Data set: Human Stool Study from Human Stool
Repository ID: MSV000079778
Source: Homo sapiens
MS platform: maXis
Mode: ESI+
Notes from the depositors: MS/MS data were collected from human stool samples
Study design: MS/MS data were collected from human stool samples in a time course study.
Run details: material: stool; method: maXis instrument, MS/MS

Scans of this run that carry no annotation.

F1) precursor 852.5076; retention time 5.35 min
strong (>30%): 852.5077
medium (5-30%): 133.0896 464.1124 850.9415 349.1816 316.2754 526.2737 711.9396 269.1446 132.0957 186.0839 551.0879 614.8575 744.1969 261.1068 322.2171 404.9639 596.5713 617.8826 671.6298 317.1526 393.2043

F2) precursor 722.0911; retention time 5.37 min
strong (>30%): 133.0857 177.1118 239.1464
medium (5-30%): 437.2376 261.1262 481.2627 393.2072 525.2929 284.1770 221.1372 349.1946 665.3860 195.1226 175.0978 117.0874 309.1871 305.1467 375.1995 477.1875 347.1595 526.2886 283.1760

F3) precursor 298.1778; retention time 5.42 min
strong (>30%): 285.1581 126.0910 166.0866 213.1375 272.1503
medium (5-30%): 271.1421 152.0688 211.1232 212.1306 178.0886 180.1022 286.1651 122.0954 225.1382 124.0758 198.1105 269.1261 150.0940 199.1246 273.1560 270.1375 148.0758

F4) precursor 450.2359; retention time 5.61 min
strong (>30%): 430.3321 325.1559 431.3383 326.1579 128.0703
medium (5-30%): 310.1275 430.3784 256.2108 140.1069 406.3034 227.1756 116.9142 321.9140 327.1555 331.2183 250.1103 126.0936 425.4124 432.3341 95.0825 133.0800 271.2096

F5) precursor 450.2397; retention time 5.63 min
strong (>30%): 325.1527 430.3280 431.3319
medium (5-30%): 293.1302 326.1562 251.1100 342.2325 176.0836 310.1319 295.1934 406.3044 265.1486 277.1737 250.1034 156.0823 331.1342 325.8563 430.2452 286.1001 340.2241 216.1905 365.2136

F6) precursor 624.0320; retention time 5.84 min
strong (>30%): 622.0278
medium (5-30%): 540.0054 477.9880 558.0181 475.9911
weak (<5%): 415.9723 455.9863 413.9745 624.0286 393.9701 125.9902 353.9533 292.9205 331.9531

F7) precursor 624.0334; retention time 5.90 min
strong (>30%): 622.0290
medium (5-30%): 540.0069 477.9893 455.9802 558.0172
weak (<5%): 624.0322 541.0018 331.9564 413.9784 415.9751 475.9895 393.9692 354.9439

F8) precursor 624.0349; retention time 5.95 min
strong (>30%): 622.0294
medium (5-30%): 540.0051 477.9884 393.9730 475.9954
weak (<5%): 558.0114 455.9869 413.9779 624.0317 415.9720 541.0040 289.9433 353.9554 351.9604 331.9518 291.9423 493.9993

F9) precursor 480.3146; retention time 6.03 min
strong (>30%): 382.3450 383.3492
medium (5-30%): 400.3511 384.3513 401.3720 288.0097 480.3196 369.1902 398.1370 147.1097 377.1656 362.3550 111.9158 285.0588 440.1539 384.2242 180.1007 313.3904 397.2134 298.8747 303.1711 419.3011

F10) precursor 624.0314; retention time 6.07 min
strong (>30%): 622.0297
medium (5-30%): 540.0038 558.0177
weak (<5%): 477.9898 624.0287 415.9734 475.9934 351.9603 455.9871 393.9689 331.9502 289.9442 413.9746

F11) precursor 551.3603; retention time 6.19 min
strong (>30%): 426.2737 551.3583 301.1904
medium (5-30%): 427.2748 300.1846 302.1903 299.1749 122.0987 549.3425 126.0885 180.1062 425.2638
weak (<5%): 166.0910 424.2546 178.0827 428.6700 350.1361 283.1773 303.1942 299.2324 150.0915 157.0908

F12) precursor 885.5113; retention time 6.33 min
strong (>30%): 885.5096
medium (5-30%): 591.3161 760.4246 548.1013 627.2917 762.4158 156.0761 540.7735 395.1680 458.1157 778.0331 521.1611 503.2169 598.4914 883.5023 309.1506 459.8062 732.4200 144.0471 617.3446 567.6456 684.2534

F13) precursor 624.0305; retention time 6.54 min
strong (>30%): 622.0287
medium (5-30%): 540.0044 477.9901 558.0183
weak (<5%): 624.0292 331.9527 475.9937 455.9826 413.9793 541.0106 351.9594 415.9729 289.9426

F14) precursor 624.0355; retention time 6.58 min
strong (>30%): 622.0292
medium (5-30%): 540.0046 477.9908 558.0157
weak (<5%): 475.9894 415.9714 393.9713 455.9886 413.9764 133.0861 289.9435 351.9624

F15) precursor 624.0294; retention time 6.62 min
strong (>30%): 622.0291
medium (5-30%): 540.0034 477.9883
weak (<5%): 475.9909 393.9693 558.0155 415.9734 455.9869 351.9587 624.0347 541.0067 413.9783 331.9540 133.0859

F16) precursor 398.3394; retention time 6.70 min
strong (>30%): 398.3414
medium (5-30%): 396.3242 223.9217 116.9873 166.0110 253.1783 314.0349 341.2679 269.9705 241.0182 277.1010 287.0424 342.0672 187.0452 258.9130 211.0513 242.9198 272.1272 396.0457 244.0302 350.2811 189.0842

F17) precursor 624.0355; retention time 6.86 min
strong (>30%): 622.0293
medium (5-30%): 540.0039 477.9887 413.9800 393.9719 558.0142
weak (<5%): 475.9967 541.0173 331.9546 415.9728 624.0275 455.9876 559.0260 478.9818

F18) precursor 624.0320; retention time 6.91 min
strong (>30%): 622.0288
medium (5-30%): 540.0060 477.9877 558.0109
weak (<5%): 475.9962 331.9530 393.9674 541.0113 455.9857 457.9790 624.0373

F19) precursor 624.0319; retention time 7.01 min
strong (>30%): 622.0295
medium (5-30%): 540.0043 558.0206 477.9853
weak (<5%): 393.9692 624.0314 413.9702 331.9565 455.9903 475.9912

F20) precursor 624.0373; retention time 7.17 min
strong (>30%): 622.0291
medium (5-30%): 540.0037 393.9705 558.0130 477.9879
weak (<5%): 475.9959 541.0103 624.0322 455.9885 413.9731 415.9697

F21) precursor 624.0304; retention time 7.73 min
strong (>30%): 622.0290
medium (5-30%): 540.0076 558.0161 477.9861
weak (<5%): 393.9726 413.9759 331.9521 455.9864 475.9933 415.9705 624.0300 125.9895 287.9471

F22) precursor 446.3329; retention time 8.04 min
strong (>30%): 171.1039 304.2147 180.1084 162.0974
medium (5-30%): 304.7173 153.0916 98.9754 265.1469 283.1557 295.2098 295.7104 247.1362 323.1896 189.1122 305.2164 192.1101 132.0851
weak (<5%): 109.0989 341.1938 144.0858 305.1842 281.1366

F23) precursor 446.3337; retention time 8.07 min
strong (>30%): 171.1020 180.1093 304.2159 162.0989
medium (5-30%): 265.1478 304.7161 153.0929 323.1895 283.1593 295.2130 98.9752 247.1370 305.2193 286.1999 192.1102 183.1078 306.2126 295.7154 181.1138
weak (<5%): 293.1823 172.1087 141.0872

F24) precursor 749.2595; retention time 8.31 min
strong (>30%): 177.0538
medium (5-30%): 145.0265 437.1877 178.0575 257.0771 369.1288 231.0638 335.1743 122.0612 381.1343 694.8748 203.0910 206.1077 467.2694 464.2579 385.1011 370.1264 225.0473 235.1416 131.0470 157.0658 302.0306

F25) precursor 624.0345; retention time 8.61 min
strong (>30%): 622.0291
medium (5-30%): 540.0053 477.9887
weak (<5%): 624.0319 541.0004 415.9754 558.0166 475.9945 455.9842 331.9536 413.9762 269.9336 457.9835 245.9375 476.9980

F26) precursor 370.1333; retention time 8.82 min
strong (>30%): 177.0551 145.0276 253.0850 285.1143
medium (5-30%): 161.0585 149.0581 178.0590 117.0343 136.0524 138.0640 225.0866 151.0363 226.0976 146.0257 219.0630 282.2870 194.0722 162.0585 221.0589 237.1076 355.9513 314.0526

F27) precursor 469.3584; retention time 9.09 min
strong (>30%): 385.2262 172.1117 181.1154 267.1655 296.2213 325.2073 268.1681 140.0694 285.1748 163.1036 296.7238 109.1031 171.1038
medium (5-30%): 386.2274 190.1228 249.1559 306.2352 98.9756 287.7137 297.2223 343.2104 306.7415

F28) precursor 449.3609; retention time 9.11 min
strong (>30%): 172.1117 306.2340 181.1182 163.1052
medium (5-30%): 306.7338 267.1671 285.1779 297.7303 98.9762 193.1175 190.1260 297.2302 154.1025 307.2411 268.1708 325.2060 307.1976 145.0975 306.1662 207.1067 191.1035 109.1007

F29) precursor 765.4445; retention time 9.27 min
strong (>30%): 479.1943 365.2030 307.1558 437.2031 480.2044
medium (5-30%): 343.2141 325.1755 383.2121 308.1592 439.1965 366.1955 347.1935 158.9946 249.2194 558.2864 385.2062 349.2376 323.1932 328.1944 382.1988 326.7304 440.7360

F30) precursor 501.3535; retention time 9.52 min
strong (>30%): 501.3555
medium (5-30%): 317.2272 499.3366 207.1745 337.2592 422.2165 327.2503 287.1434 346.1823 452.7833 286.2347 379.1892 316.8909 339.2239 457.9114 189.0295 329.1261 143.9962 217.1649 237.1363 201.0398 207.0823
